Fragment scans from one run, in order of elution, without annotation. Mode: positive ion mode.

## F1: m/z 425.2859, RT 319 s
425.2864, 100; 387.3286, 27; 423.3149, 22; 139.1130, 11; 123.1145, 11; 172.0618, 8; 352.2625, 8; 235.2085, 7; 184.8991, 7; 385.2159, 6

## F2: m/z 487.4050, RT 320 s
321.2393, 100; 281.2431, 20; 485.3210, 17; 161.1301, 15; 169.1234, 15; 205.0864, 12; 397.3402, 12; 264.2401, 12; 322.2499, 11; 425.7286, 11

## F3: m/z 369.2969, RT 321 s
369.2953, 100; 324.3392, 12; 350.2650, 12; 179.9999, 11; 286.0028, 9; 178.0617, 8; 207.1117, 7; 227.8743, 7; 279.0650, 7; 343.3434, 7

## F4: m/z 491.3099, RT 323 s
489.3568, 100; 321.2403, 32; 475.3797, 25; 319.2637, 23; 301.2203, 22; 457.3710, 21; 269.1437, 17; 468.2216, 16; 291.1068, 14; 80.9512, 14

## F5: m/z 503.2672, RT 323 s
501.3533, 100; 501.3942, 66; 501.2788, 55; 393.3077, 49; 362.2826, 44; 483.3596, 42; 503.2690, 42; 299.1055, 40; 346.8780, 40; 463.2886, 39

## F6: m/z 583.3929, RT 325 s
583.3992, 100; 581.3738, 57; 565.3859, 39; 361.0644, 31; 566.3871, 26; 325.2234, 24; 548.2802, 24; 421.3792, 23; 580.4582, 23; 191.0003, 20

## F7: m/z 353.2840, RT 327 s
353.2796, 100; 331.3036, 41; 313.3022, 23; 351.2075, 16; 231.1535, 14; 331.2711, 12; 131.0882, 12; 101.0428, 11; 103.8542, 11; 314.2896, 11

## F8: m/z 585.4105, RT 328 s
361.2310, 100; 585.4114, 70; 362.2335, 24; 583.3871, 14; 299.1365, 7; 314.3185, 6; 175.1467, 6; 140.0685, 6; 217.1988, 6; 191.1064, 5

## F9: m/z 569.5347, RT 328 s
569.5358, 100; 157.0837, 37; 567.3979, 21; 283.2849, 20; 549.4587, 17; 535.3281, 13; 533.3204, 13; 551.5231, 13; 566.5698, 12; 328.3365, 12

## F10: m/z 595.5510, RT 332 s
595.5486, 100; 592.4734, 42; 391.1880, 38; 593.4252, 24; 331.2989, 20; 185.1205, 20; 374.1862, 19; 459.3508, 19; 279.2251, 18; 559.4708, 17

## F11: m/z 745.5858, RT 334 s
382.3015, 100; 383.3043, 79; 381.2988, 74; 387.2717, 57; 566.4306, 54; 388.2747, 41; 387.7773, 34; 341.3043, 33; 384.3068, 31; 567.4280, 27

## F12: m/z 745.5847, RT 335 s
382.3011, 100; 383.3014, 65; 387.7797, 47; 385.2402, 42; 387.2820, 33; 381.2942, 30; 566.9282, 26; 566.4150, 21; 384.3203, 20; 388.7784, 19

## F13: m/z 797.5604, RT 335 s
437.1953, 100; 80.9485, 28; 438.1932, 25; 439.2466, 25; 439.1969, 13; 443.2749, 11; 441.2733, 11; 793.5593, 11; 82.9447, 11; 794.5872, 10

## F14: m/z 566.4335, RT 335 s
563.4275, 100; 339.2496, 58; 564.4283, 32; 299.3065, 26; 340.2480, 25; 310.3098, 24; 282.2774, 23; 281.2916, 23; 309.3301, 22; 341.2992, 19

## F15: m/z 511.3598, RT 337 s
511.3622, 100; 381.3134, 9; 254.2510, 9; 256.2613, 8; 185.1177, 6; 320.1655, 6; 216.1180, 5; 465.4371, 5; 153.0297, 5; 478.3925, 5

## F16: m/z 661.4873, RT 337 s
661.4840, 100; 381.2962, 16; 337.2350, 10; 299.2590, 10; 382.3015, 9; 307.1246, 9; 422.2024, 9; 525.2986, 9; 658.2743, 8; 212.0573, 8

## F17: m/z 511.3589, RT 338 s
511.3629, 100; 471.3325, 21; 200.0184, 20; 341.2336, 17; 90.9778, 15; 263.2374, 14; 228.2331, 13; 422.4824, 13; 284.2783, 12; 405.7263, 12

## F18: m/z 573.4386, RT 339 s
573.4339, 100; 557.4492, 12; 571.4453, 11; 197.1536, 11; 538.3719, 11; 147.8470, 10; 338.1623, 10; 535.3191, 9; 396.0904, 8; 179.1873, 8

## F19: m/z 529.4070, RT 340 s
529.4083, 100; 526.4344, 16; 227.1261, 8; 494.3322, 6; 255.1048, 6; 145.0017, 5; 297.1061, 5; 470.2455, 5; 472.2606, 5; 469.1078, 5

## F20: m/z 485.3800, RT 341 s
485.3843, 100; 467.4037, 16; 432.3938, 14; 483.3485, 13; 449.3950, 10; 204.1799, 7; 483.2998, 7; 242.8338, 5; 471.3855, 5; 208.8941, 5

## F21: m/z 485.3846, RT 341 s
467.4119, 100; 431.3918, 66; 432.3859, 32; 125.1321, 21; 465.3902, 19; 317.2258, 16; 185.0987, 15; 468.3968, 14; 431.2896, 14; 228.2348, 13

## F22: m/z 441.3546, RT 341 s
441.3532, 100; 83.0884, 15; 107.0884, 13; 137.1279, 11; 314.7618, 11; 273.1656, 10; 139.1454, 9; 359.2431, 9; 293.1245, 9; 422.7289, 9

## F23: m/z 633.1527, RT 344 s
633.1498, 100; 372.1149, 17; 357.0700, 16; 371.1135, 14; 631.4453, 13; 331.1034, 11; 208.8992, 9; 374.1131, 9; 631.5643, 8; 344.9849, 7

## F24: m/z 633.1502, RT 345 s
633.1506, 100; 373.0946, 11; 372.1023, 9; 357.0721, 7; 356.0694, 6; 631.4720, 5; 223.0673, 5; 371.0992, 4; 355.0704, 3; 225.0622, 3

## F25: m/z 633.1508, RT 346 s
633.1541, 100; 344.1035, 18; 357.0679, 18; 331.0950, 15; 631.4603, 15; 359.0276, 14; 630.4440, 13; 630.2460, 13; 356.0745, 13; 353.2269, 12

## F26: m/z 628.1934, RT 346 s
331.0999, 100; 371.1019, 48; 355.0727, 39; 356.0777, 29; 223.0636, 22; 225.0441, 20; 332.1017, 17; 281.0540, 16; 357.0671, 16; 171.0118, 16

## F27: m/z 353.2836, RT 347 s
353.2829, 100; 331.2990, 8; 351.2021, 6; 99.0613, 6; 198.0523, 5; 295.2894, 5; 117.0715, 5; 351.2711, 4; 111.1173, 4; 125.0246, 4

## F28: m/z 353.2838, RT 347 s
331.2977, 100; 95.0189, 60; 165.1638, 54; 349.3066, 53; 298.2229, 34; 291.2270, 33; 292.1225, 31; 135.0906, 30; 170.1064, 24; 235.1687, 23

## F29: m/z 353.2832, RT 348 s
353.2819, 100; 331.3045, 46; 77.0096, 10; 138.0683, 8; 179.1062, 8; 263.1370, 8; 188.1058, 7; 104.0559, 7; 111.1198, 7; 313.2941, 7

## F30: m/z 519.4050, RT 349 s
519.4056, 100; 239.1623, 83; 303.2281, 27; 517.3878, 12; 240.1674, 11; 503.4159, 5; 237.1489, 4; 304.2461, 4

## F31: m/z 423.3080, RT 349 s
423.3103, 100; 359.2072, 25; 167.0339, 19; 227.2086, 16; 118.9701, 15; 395.2271, 14; 173.0118, 14; 242.0823, 14; 421.2573, 13; 341.2017, 12

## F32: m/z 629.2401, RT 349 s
331.0992, 100; 392.3052, 28; 343.1061, 24; 332.1069, 23; 463.3895, 22; 627.4124, 18; 283.0321, 16; 320.9400, 14; 80.9492, 13; 336.2231, 13

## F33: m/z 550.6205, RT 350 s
298.3483, 100; 548.4518, 92; 266.2206, 64; 179.1049, 57; 221.1233, 57; 216.9173, 55; 298.2613, 53; 465.3840, 53; 547.4188, 53; 193.0805, 49

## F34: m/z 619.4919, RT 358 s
619.4916, 100; 339.2473, 24; 617.4759, 18; 340.2566, 10; 540.0054, 9; 331.9487, 4; 290.9330, 4; 477.9955, 4; 558.0101, 3; 413.9722, 3

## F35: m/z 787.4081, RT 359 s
619.4979, 100; 620.4966, 48; 621.4963, 28; 339.2489, 21; 184.0806, 14; 730.2261, 14; 745.3130, 14; 703.1363, 13; 184.9575, 12; 244.8455, 12

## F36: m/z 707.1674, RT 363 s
707.1708, 100; 357.0728, 8; 223.0637, 6; 284.0526, 4; 431.0880, 4; 705.5184, 3; 126.0675, 3; 225.0643, 3; 358.0659, 3; 373.1088, 3

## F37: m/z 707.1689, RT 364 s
707.1678, 100; 431.0818, 3; 447.1102, 3; 355.0717, 3; 371.0974, 3; 357.0640, 3; 356.0693, 2; 705.5378, 2; 373.0992, 2; 374.1038, 2

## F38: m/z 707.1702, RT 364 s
707.1683, 100; 373.1019, 6; 447.1297, 5; 371.1056, 4; 374.0945, 3; 431.0915, 3; 446.1329, 3; 448.1149, 3; 357.0703, 3; 358.0691, 3

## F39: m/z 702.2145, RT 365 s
371.1041, 100; 355.0675, 58; 356.0672, 39; 445.1230, 37; 299.0559, 31; 559.5186, 28; 448.1143, 27; 429.0866, 26; 373.0974, 25; 359.0287, 23

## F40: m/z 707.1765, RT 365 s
707.1775, 100; 361.0276, 16; 357.0634, 15; 447.1382, 15; 474.9970, 13; 704.5463, 11; 380.9249, 11; 80.9482, 9; 245.8602, 9; 445.1154, 9

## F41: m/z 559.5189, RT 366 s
559.5189, 100; 557.5425, 1; 395.3741, 1; 252.1339, 1; 412.8101, 1; 155.1054, 1; 242.8433, 1; 344.1728, 1; 272.9698, 1; 263.2701, 1

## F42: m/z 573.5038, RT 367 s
573.4963, 100; 190.8992, 18; 248.8899, 14; 265.1081, 14; 477.4016, 14; 351.2177, 11; 286.9975, 11; 293.1893, 10; 455.3132, 10; 571.3856, 10

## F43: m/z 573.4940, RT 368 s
573.4952, 100; 571.4382, 14; 357.9770, 9; 457.3436, 9; 515.4250, 8; 571.3885, 8; 501.3738, 8; 287.2231, 8; 290.8823, 8; 468.7027, 7

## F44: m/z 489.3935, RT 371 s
489.3914, 100; 487.4193, 16; 487.3458, 10; 331.1590, 8; 80.9489, 8; 251.1346, 7; 443.9802, 6; 471.4224, 6; 312.7581, 6; 404.7574, 6

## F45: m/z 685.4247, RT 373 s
685.4325, 100; 343.7878, 19; 418.7964, 18; 446.7963, 12; 461.6912, 11; 682.5656, 10; 425.3250, 10; 678.5286, 10; 352.8053, 9; 365.0900, 9

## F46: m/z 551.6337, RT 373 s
551.6332, 100; 283.2773, 12; 527.3110, 12; 80.9469, 11; 235.1326, 11; 240.9114, 10; 367.3722, 10; 549.6196, 10; 264.8544, 10; 272.9084, 10

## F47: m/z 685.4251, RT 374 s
360.6715, 100; 422.8328, 97; 397.2662, 95; 463.3628, 92; 80.9493, 87; 187.9910, 87; 485.2433, 87; 524.6725, 87; 589.4456, 87; 282.9281, 85

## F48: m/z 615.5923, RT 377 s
612.4262, 100; 184.1685, 79; 101.0731, 73; 147.0060, 70; 468.0932, 68; 337.2367, 64; 80.9479, 57; 337.8504, 55; 488.2608, 55; 162.9077, 54

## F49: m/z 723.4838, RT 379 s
685.4368, 100; 686.4451, 35; 663.4590, 16; 664.4644, 7; 551.3312, 6; 495.2539, 6; 687.4257, 4

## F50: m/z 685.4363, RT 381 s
685.4357, 100; 685.3193, 1

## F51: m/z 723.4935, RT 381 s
685.4346, 100; 686.4415, 26; 663.4483, 14; 687.4374, 5; 551.3376, 5; 664.4472, 4; 495.2714, 4

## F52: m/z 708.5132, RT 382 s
663.4537, 100; 664.4634, 52; 495.2679, 45; 607.3926, 40; 551.3304, 36; 609.3920, 22; 593.3437, 17; 608.4171, 17; 552.3384, 14; 80.9475, 13

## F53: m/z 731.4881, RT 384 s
687.4425, 100; 686.4460, 69; 688.4498, 27; 600.4133, 9; 728.5029, 8; 564.4818, 7; 629.6035, 7; 367.1819, 7; 190.8976, 6; 663.4682, 6

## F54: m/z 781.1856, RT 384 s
781.1921, 100; 355.0736, 24; 356.0735, 22; 115.0879, 21; 431.0791, 20; 430.1011, 19; 357.0774, 18; 281.0519, 17; 285.0176, 16; 416.7712, 16

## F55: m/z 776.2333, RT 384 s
371.0998, 100; 355.0735, 70; 356.0709, 45; 299.0567, 41; 503.1189, 28; 373.1121, 27; 297.0840, 27; 300.0664, 26; 357.0675, 24; 445.1224, 23

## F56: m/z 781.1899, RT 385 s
781.1887, 100; 355.0679, 13; 371.1026, 12; 356.0650, 8; 373.0977, 6; 297.0811, 6; 358.0711, 5; 372.1033, 5; 299.0583, 5; 445.1215, 4

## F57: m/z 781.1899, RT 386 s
781.1890, 100; 372.0989, 11; 356.0713, 10; 373.1016, 10; 355.0798, 8; 504.1129, 8; 371.0995, 7; 357.0623, 6; 281.0467, 5; 124.0848, 5

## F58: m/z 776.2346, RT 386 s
355.0718, 100; 371.1006, 84; 372.1009, 69; 281.0523, 52; 445.1175, 43; 285.0079, 42; 356.0713, 40; 299.0597, 39; 223.0660, 38; 429.0854, 37

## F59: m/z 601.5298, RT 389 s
601.5350, 100; 599.4687, 20; 437.1965, 13; 483.3999, 13; 225.0355, 12; 315.8214, 10; 462.3978, 9; 431.1885, 9; 280.9983, 8; 483.3053, 8

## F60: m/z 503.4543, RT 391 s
503.4556, 100; 501.4322, 13; 137.1381, 11; 82.9455, 10; 343.7884, 9; 342.7719, 9; 200.9198, 8; 190.9045, 8; 250.8623, 8; 437.1771, 8

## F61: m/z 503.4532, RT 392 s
503.4562, 100; 107.9705, 31; 443.3551, 18; 501.3558, 18; 80.9498, 16; 205.1539, 13; 210.9489, 13; 436.7511, 13; 501.4124, 13; 235.2206, 12

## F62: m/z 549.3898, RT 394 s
549.3897, 100; 298.3469, 66; 546.4564, 36; 153.0530, 33; 177.9504, 31; 386.9690, 30; 363.0080, 29; 547.2548, 29; 80.9500, 28; 480.9804, 25

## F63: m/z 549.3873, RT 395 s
549.3900, 100; 547.4698, 47; 256.8246, 41; 430.9741, 41; 546.5134, 35; 329.9059, 34; 346.8780, 28; 547.2917, 28; 533.5436, 27; 360.2321, 26

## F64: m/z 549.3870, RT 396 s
549.3901, 100; 101.0721, 34; 309.1596, 34; 153.1234, 31; 281.2573, 28; 262.0208, 26; 298.3438, 25; 226.9498, 24; 335.1432, 24; 338.3251, 23

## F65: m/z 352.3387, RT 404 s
329.3231, 100; 352.3417, 62; 330.3252, 46; 259.2407, 28; 97.1044, 20; 309.2923, 15; 147.1203, 15; 273.2607, 13; 311.3110, 13; 189.1835, 12

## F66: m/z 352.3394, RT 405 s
329.3238, 100; 352.3408, 67; 330.3266, 22; 97.1023, 18; 75.0278, 12; 127.0932, 10; 145.1011, 8; 331.3243, 7; 311.3134, 7; 175.1483, 7

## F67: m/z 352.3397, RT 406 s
329.3227, 100; 352.3422, 45; 330.3241, 23; 127.0939, 10; 75.0280, 9; 97.1039, 9; 91.0599, 7; 175.1516, 7; 259.2458, 7; 147.1239, 6

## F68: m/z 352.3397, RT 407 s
329.3254, 100; 352.3406, 57; 330.3267, 19; 105.0736, 9; 217.1976, 7; 75.0286, 6; 347.3503, 6; 93.0377, 6; 231.2180, 6; 311.3165, 5

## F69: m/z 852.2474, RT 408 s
371.1001, 100; 445.1271, 75; 223.0674, 73; 281.0538, 54; 852.2485, 53; 429.1020, 43; 285.0140, 42; 394.7882, 40; 372.0992, 38; 355.0815, 37

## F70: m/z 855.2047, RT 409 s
855.2073, 100; 372.1046, 17; 373.0996, 15; 371.1042, 14; 356.0703, 10; 355.0668, 10; 446.1261, 8; 357.0700, 7; 430.0856, 6; 817.2092, 6

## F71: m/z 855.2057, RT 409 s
855.2088, 100; 371.1017, 32; 355.0712, 23; 357.0674, 19; 358.0724, 15; 373.0975, 15; 374.0932, 14; 300.0678, 13; 445.1244, 11; 372.1024, 11

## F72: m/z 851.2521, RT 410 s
355.0695, 100; 371.0987, 83; 445.1200, 69; 357.0704, 58; 356.0787, 44; 372.1039, 36; 446.1257, 31; 429.0826, 24; 299.0567, 24; 505.1022, 24

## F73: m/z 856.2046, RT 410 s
856.2170, 100; 357.0659, 38; 356.0679, 24; 371.0970, 24; 373.1011, 19; 223.0643, 15; 297.0831, 14; 355.0686, 13; 299.0747, 12; 459.4705, 12

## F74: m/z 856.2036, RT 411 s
856.2122, 100; 358.0638, 25; 571.8419, 24; 371.1002, 23; 447.1211, 22; 355.0731, 19; 402.2473, 18; 446.1202, 18; 306.8191, 15; 298.0910, 14

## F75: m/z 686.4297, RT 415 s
686.4391, 100; 318.9944, 10; 591.2828, 9; 592.1409, 9; 684.3474, 9; 252.9833, 8; 355.1636, 8; 643.7616, 8; 552.8432, 8; 648.9631, 8

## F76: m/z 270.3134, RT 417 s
254.2628, 100; 189.1136, 67; 171.0362, 39; 213.9700, 39; 213.1131, 32

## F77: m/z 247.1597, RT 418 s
124.0886, 100; 80.9502, 18; 148.0861, 15; 206.1484, 11; 165.1128, 11; 181.9795, 7; 191.1174, 6

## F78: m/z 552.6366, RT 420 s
550.6265, 100

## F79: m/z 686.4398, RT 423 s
686.4384, 100; 470.8723, 17; 320.0902, 15; 175.1322, 13; 683.6443, 13; 373.0254, 11; 559.9539, 11; 579.5050, 11; 684.6399, 11; 359.2778, 10

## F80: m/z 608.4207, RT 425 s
608.4205, 100; 421.1576, 16; 605.4767, 16; 354.9427, 13; 257.1856, 12; 378.7466, 12; 274.9350, 11; 158.9685, 11; 424.4412, 10; 361.2904, 9

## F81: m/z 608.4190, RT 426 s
608.4232, 100; 218.9262, 8; 526.3707, 8; 488.8733, 7; 605.4037, 6; 356.3733, 6; 136.0447, 6; 375.0153, 6; 271.8336, 5; 216.9184, 5

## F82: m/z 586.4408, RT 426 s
531.4771, 100; 248.9746, 47; 552.3242, 37; 302.2213, 35; 305.2050, 35; 216.9202, 34; 518.0366, 33; 538.5334, 32; 327.2364, 31; 526.4030, 31

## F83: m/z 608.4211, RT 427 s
608.4261, 100; 386.1902, 12; 414.3570, 11; 80.9510, 10; 313.2769, 10; 563.5699, 9; 221.0829, 9; 267.8340, 9; 423.7614, 8; 431.7956, 8

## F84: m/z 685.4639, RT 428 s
218.9175, 100; 164.9260, 70; 360.0361, 68; 191.9393, 67; 239.0934, 65; 516.0403, 65; 659.2130, 63; 292.1217, 58; 344.8327, 58; 665.4756, 56

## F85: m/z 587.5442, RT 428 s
587.5488, 100; 585.5391, 15; 585.4608, 13; 226.9539, 13; 226.1782, 12; 314.1050, 12; 474.3085, 12; 346.8753, 11; 504.6768, 11; 396.9519, 11

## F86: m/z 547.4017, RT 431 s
305.1443, 100; 206.8961, 66; 204.9934, 55; 336.9377, 52; 208.8950, 47; 190.8989, 43; 295.9058, 42; 479.2045, 41; 282.9279, 40; 283.7126, 40

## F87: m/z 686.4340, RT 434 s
683.4260, 100; 269.0222, 53; 488.9935, 45; 382.3064, 44; 387.2200, 42; 519.4259, 41; 82.9442, 40; 257.9473, 40; 320.0437, 40; 197.9307, 39

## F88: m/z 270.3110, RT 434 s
270.3147, 100; 254.2683, 10; 187.2216, 6; 239.0919, 6; 254.2462, 4

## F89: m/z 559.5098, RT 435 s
559.5153, 100; 156.9885, 10; 316.9215, 8; 227.1213, 7; 226.9508, 7; 433.3588, 6; 106.9649, 6; 294.9333, 6; 499.7732, 6; 216.9312, 5

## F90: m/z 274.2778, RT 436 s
255.2586, 100; 256.2651, 91; 217.0834, 74; 107.9664, 72; 257.2704, 46; 80.9468, 35

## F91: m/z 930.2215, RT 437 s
930.2337, 100; 446.1224, 25; 371.1010, 20; 759.1940, 20; 355.0693, 17; 357.0681, 16; 448.1116, 15; 373.0953, 14; 430.1094, 13; 547.0978, 12

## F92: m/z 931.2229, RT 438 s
929.2195, 100; 931.2105, 78; 373.0972, 19; 574.7722, 15; 362.9230, 15; 431.0922, 12; 447.1251, 12; 302.7953, 11; 227.9588, 10; 430.1953, 9

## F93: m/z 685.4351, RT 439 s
685.4357, 100; 520.8924, 14; 216.9231, 13; 280.8467, 9; 332.9243, 9; 360.9673, 9; 634.0253, 8; 260.9546, 8; 355.8782, 8; 308.9548, 8

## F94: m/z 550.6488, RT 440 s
298.3494, 100; 90.9769, 41; 386.9686, 40; 340.8882, 38; 140.0640, 37; 142.9338, 37; 505.9855, 37; 378.8104, 34; 493.2305, 34; 437.1889, 30

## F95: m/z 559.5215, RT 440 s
206.8933, 100; 197.9218, 98; 364.8574, 86; 238.8748, 79; 503.9774, 77; 532.2321, 74; 422.1189, 72; 330.8425, 70; 165.9242, 67; 107.9668, 65

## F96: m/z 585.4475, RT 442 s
216.9235, 100; 226.9500, 77; 310.8369, 77; 538.6571, 65; 258.9567, 56; 340.7706, 51; 380.9540, 49; 156.9872, 48; 324.0274, 48; 473.4788, 45

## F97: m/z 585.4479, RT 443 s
585.4529, 100; 158.9671, 20; 206.8983, 20; 228.9624, 20; 392.8180, 19; 264.8554, 18; 226.9502, 17; 216.9201, 16; 143.1049, 16; 158.0300, 16

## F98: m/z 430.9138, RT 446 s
226.9502, 100; 158.9640, 19; 329.1826, 15; 388.7765, 15; 80.9491, 14; 200.0217, 10; 227.9550, 10; 80.9381, 9; 196.8634, 9; 224.8645, 9

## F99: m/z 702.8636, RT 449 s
226.9519, 100; 430.9140, 30; 158.9634, 25; 362.9297, 10; 431.9279, 10; 256.2563, 9; 362.8501, 8; 280.9041, 7; 498.9091, 7; 566.8798, 7

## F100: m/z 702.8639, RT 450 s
226.9536, 100; 430.9143, 46; 362.9295, 34; 498.8969, 28; 158.9668, 13; 277.9044, 12; 362.8866, 11; 591.1436, 11; 214.0411, 10; 268.0686, 10

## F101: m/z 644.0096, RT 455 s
644.0111, 100; 235.8999, 15; 323.2192, 10; 143.9950, 8; 537.7914, 8; 572.8412, 7; 570.6984, 7; 520.0225, 6; 579.7189, 6; 150.9293, 6

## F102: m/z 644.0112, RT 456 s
644.0087, 100; 623.7713, 11; 280.9503, 10; 251.2804, 9; 575.6923, 9; 483.7133, 9; 132.9873, 8; 540.7346, 8; 293.8308, 8; 307.9375, 8

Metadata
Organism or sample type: Homo sapiens
Instrument: maXis
Preparation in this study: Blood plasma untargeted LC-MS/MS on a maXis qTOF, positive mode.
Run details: treatment: probe drugs (omeprazole, dextromethorphan, caffeine, midazolam); material: blood plasma; clinical group: after antibiotics; method: LC-MS/MS positive mode maXis; time: 120 min after dosing
Project: INN - Drug Metabolism Blood
